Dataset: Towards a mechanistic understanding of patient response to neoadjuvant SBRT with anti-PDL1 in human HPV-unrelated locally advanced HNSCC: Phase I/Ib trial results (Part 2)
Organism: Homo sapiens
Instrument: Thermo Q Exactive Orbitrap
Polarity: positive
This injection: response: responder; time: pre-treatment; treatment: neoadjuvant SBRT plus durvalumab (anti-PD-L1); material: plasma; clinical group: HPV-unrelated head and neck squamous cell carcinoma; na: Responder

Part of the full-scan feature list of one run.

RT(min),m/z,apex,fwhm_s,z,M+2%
1.72,219.043,1.2e5,2,-,-
1.72,112.967,1.1e5,6,-,-
1.72,224.128,1.0e5,9,-,-
1.72,79.498,9.7e4,46,-,-
1.72,307.258,8.5e4,1,-,-
1.72,125.529,6.5e4,15,-,-
1.72,109.101,5.5e4,48,-,-
1.72,91.507,5.0e4,4,-,-
1.73,550.098,2.6e5,1,-,-
1.73,206.095,2.4e5,1,-,-
1.73,296.993,1.9e5,1,-,-
1.73,297.991,1.9e5,1,-,-
1.73,99.959,1.8e5,48,-,-
1.73,120.025,1.1e5,3,-,-
1.73,226.086,7.0e4,1,-,-
1.73,81.520,6.3e4,3,-,-
1.74,196.097,2.8e5,2,-,-
1.74,300.201,2.7e5,1,-,-
1.74,195.113,1.8e5,2,-,-
1.74,242.034,1.8e5,6,-,-
1.74,158.083,1.7e5,3,-,-
1.74,213.159,9.1e4,2,-,-
1.74,142.987,7.8e4,27,-,-
1.74,215.010,4.9e4,8,-,-
1.74,305.919,4.5e4,5,-,-
1.74,166.004,4.5e4,25,-,-
1.74,229.011,4.2e4,6,-,-
1.74,247.144,3.7e5,1,-,-
1.74,197.036,1.7e5,1,-,-
1.74,158.117,1.5e5,1,-,-
1.74,89.060,1.5e5,23,-,-
1.74,140.951,1.5e5,16,-,-
1.74,167.107,1.1e5,5,-,-
1.74,168.999,9.9e4,14,-,-
1.74,115.075,8.3e4,4,-,-
1.74,70.492,6.4e4,5,-,-
1.74,125.096,6.1e4,4,-,-
1.75,388.253,3.1e5,2,-,-
1.75,112.520,2.8e5,3,-,-
1.75,190.050,6.5e4,6,-,-
1.75,224.988,5.9e4,5,-,-
1.75,119.014,4.6e4,6,-,-
1.75,356.106,2.4e5,1,-,-
1.75,432.280,2.3e5,1,-,-
1.75,301.118,9.9e4,1,-,-
1.75,397.071,8.1e4,4,-,-
1.75,156.102,6.8e4,3,-,-
1.76,459.139,3.8e5,2,-,-
1.76,737.619,2.3e5,2,-,-
1.76,85.078,1.6e5,5,-,-
1.76,133.530,6.8e4,2,-,-
1.76,130.050,3.9e5,2,-,-
1.76,737.731,2.3e5,1,-,-
1.76,972.058,1.3e5,2,-,-
1.76,948.080,1.3e5,2,-,-
1.76,91.054,1.2e5,1,-,-
1.77,197.128,2.7e5,1,-,-
1.77,260.185,2.3e5,1,-,-
1.77,243.134,1.8e5,1,-,-
1.77,942.950,1.3e5,1,-,-
1.77,972.161,1.1e5,2,-,-
1.77,98.096,8.9e4,10,-,-
1.77,851.778,2.6e5,2,-,-
1.77,566.427,2.4e5,1,-,-
1.77,759.856,2.3e5,2,-,-
1.77,171.138,2.1e5,3,-,-
1.77,780.821,1.1e5,1,-,-
1.77,189.148,1.0e5,1,-,-
1.77,239.175,8.3e4,1,-,-
1.78,445.124,2.7e5,2,-,-
1.78,132.035,1.5e5,5,-,-
1.79,966.553,3.9e5,2,-,-
1.79,966.496,2.8e5,2,-,-
1.79,959.438,2.8e5,2,-,-
1.79,959.271,2.5e5,2,-,-
1.79,966.663,2.4e5,1,-,-
1.79,185.165,2.3e5,2,-,-
1.79,759.967,1.6e5,2,-,-
1.79,882.048,1.3e5,2,-,-
1.79,199.029,1.1e5,14,-,-
1.79,180.990,7.4e4,7,-,-
1.79,118.065,7.2e4,6,-,-
1.80,112.519,3.7e5,4,-,-
1.80,959.382,3.3e5,2,-,-
1.80,257.167,2.1e5,2,-,-
1.80,211.180,2.0e5,1,-,-
1.80,171.034,1.4e5,10,-,-
1.80,205.044,1.4e5,1,-,-
1.80,102.055,9.5e4,8,-,-
1.80,333.914,9.2e4,7,-,-
1.80,155.992,7.8e4,3,-,-
1.80,959.497,2.3e5,2,-,-
1.80,182.096,2.3e5,2,-,-
1.80,208.076,1.6e5,1,-,-
1.80,309.063,1.6e5,1,-,-
1.80,99.959,1.3e5,5,-,-
1.80,952.215,1.1e5,3,-,-
1.80,120.025,1.0e5,4,-,-
1.80,122.547,8.8e4,4,-,-
1.80,73.065,7.5e4,2,-,-
1.81,307.111,3.3e5,1,-,-
1.81,124.956,1.7e5,11,-,-
1.81,453.126,1.6e5,1,-,-
1.81,167.086,1.2e5,1,-,-
1.81,165.076,3.9e5,2,-,-
1.81,239.091,3.8e5,2,-,-
1.81,481.217,3.7e5,2,-,-
1.81,332.243,3.5e5,1,-,-
1.81,310.201,3.2e5,2,-,-
1.81,122.096,1.2e5,5,-,-
1.81,139.018,1.2e5,9,-,-
1.81,93.037,1.2e5,3,-,-
1.81,142.984,9.0e4,6,-,-
1.81,334.911,8.2e4,7,-,-
1.81,100.957,7.1e4,7,-,-
1.81,90.055,6.2e4,7,-,-
1.81,82.537,5.7e4,3,-,-
1.81,349.018,4.9e4,2,-,-
1.82,135.080,3.9e5,2,-,-
1.82,321.130,3.1e5,2,-,-
1.82,172.133,2.8e5,2,-,-
1.82,344.142,2.2e5,2,-,-
1.82,134.060,2.0e5,4,-,-
1.82,316.175,1.7e5,1,-,-
1.82,224.011,1.7e5,10,-,-
1.82,334.295,1.7e5,2,-,-
1.82,321.066,1.6e5,1,-,-
1.82,152.995,1.4e5,13,-,-
1.82,186.221,1.0e5,1,-,-
1.82,149.988,1.0e5,8,-,-
1.82,125.529,8.5e4,5,-,-
1.82,209.201,7.9e4,1,-,-
1.82,90.526,7.0e4,4,-,-
1.82,133.993,6.7e4,5,-,-
1.82,141.091,6.5e4,4,-,-
1.82,91.507,6.5e4,6,-,-
1.82,182.962,6.5e4,4,-,-
1.82,152.047,6.5e4,6,-,-
1.82,116.107,6.2e4,5,-,-
1.82,164.067,5.8e4,4,-,-
1.82,86.087,5.3e4,3,-,-
1.82,166.004,5.0e4,3,-,-
1.82,316.111,3.5e5,2,-,-
1.82,110.522,2.3e5,4,-,-
1.82,312.216,1.1e5,2,-,-
1.82,177.102,9.5e4,2,-,-
1.83,333.090,2.3e5,1,-,-
1.83,464.191,1.7e5,2,-,-
1.83,718.279,1.2e5,1,-,-
1.83,130.086,8.1e4,7,-,-
1.83,89.008,6.7e4,6,-,-
1.83,151.112,5.7e4,4,-,-
1.83,85.066,5.6e4,4,-,-
1.83,228.232,4.7e4,3,-,-
1.83,115.074,3.9e4,3,-,-
1.83,218.978,3.6e5,12,-,-
1.83,89.507,3.0e5,8,-,-
1.83,143.981,2.9e5,32,-,-
1.83,659.374,2.7e5,2,1,-
1.83,642.347,1.9e5,2,-,-
1.83,182.012,1.6e5,7,-,-
1.83,108.023,1.5e5,11,-,-
1.83,302.232,1.2e5,2,-,-
1.83,185.007,1.1e5,5,-,-
1.83,165.983,1.1e5,6,-,-
1.83,166.991,9.4e4,6,-,-
1.83,271.038,9.2e4,2,-,-
1.83,192.022,8.3e4,8,-,-
1.83,383.982,8.2e4,5,-,-
1.83,195.020,7.5e4,6,-,-
1.83,79.498,5.7e4,6,-,-
1.83,183.988,5.7e4,4,-,-
1.83,354.011,5.6e4,2,-,-
1.83,109.101,5.6e4,6,-,-
1.83,104.070,5.5e4,6,-,-
1.83,187.984,5.0e4,4,-,-
1.84,255.112,3.6e5,2,-,-
1.84,228.007,3.2e5,9,-,-
1.84,196.017,3.1e5,8,-,-
1.84,270.040,2.7e5,3,-,-
1.84,181.988,2.6e5,7,-,-
1.84,213.983,2.6e5,5,-,-
1.84,269.042,2.3e5,3,-,-
1.84,114.016,2.3e5,6,-,-
1.84,140.991,2.2e5,33,-,-
1.84,109.022,2.2e5,7,-,-
1.84,202.216,2.1e5,1,-,-
1.84,160.984,2.0e5,12,-,-
1.84,182.022,2.0e5,10,-,-
1.84,138.995,2.0e5,11,-,-
1.84,200.070,1.9e5,2,-,-
1.84,245.128,1.6e5,2,-,-
1.84,251.185,1.3e5,2,-,-
1.84,133.033,1.3e5,8,-,-
1.84,206.081,1.3e5,2,-,-
1.84,237.020,1.3e5,8,-,-
1.84,180.102,1.3e5,2,-,-
1.84,135.117,1.1e5,3,-,-
1.84,85.078,1.0e5,1,-,-
1.84,227.175,9.6e4,2,-,-
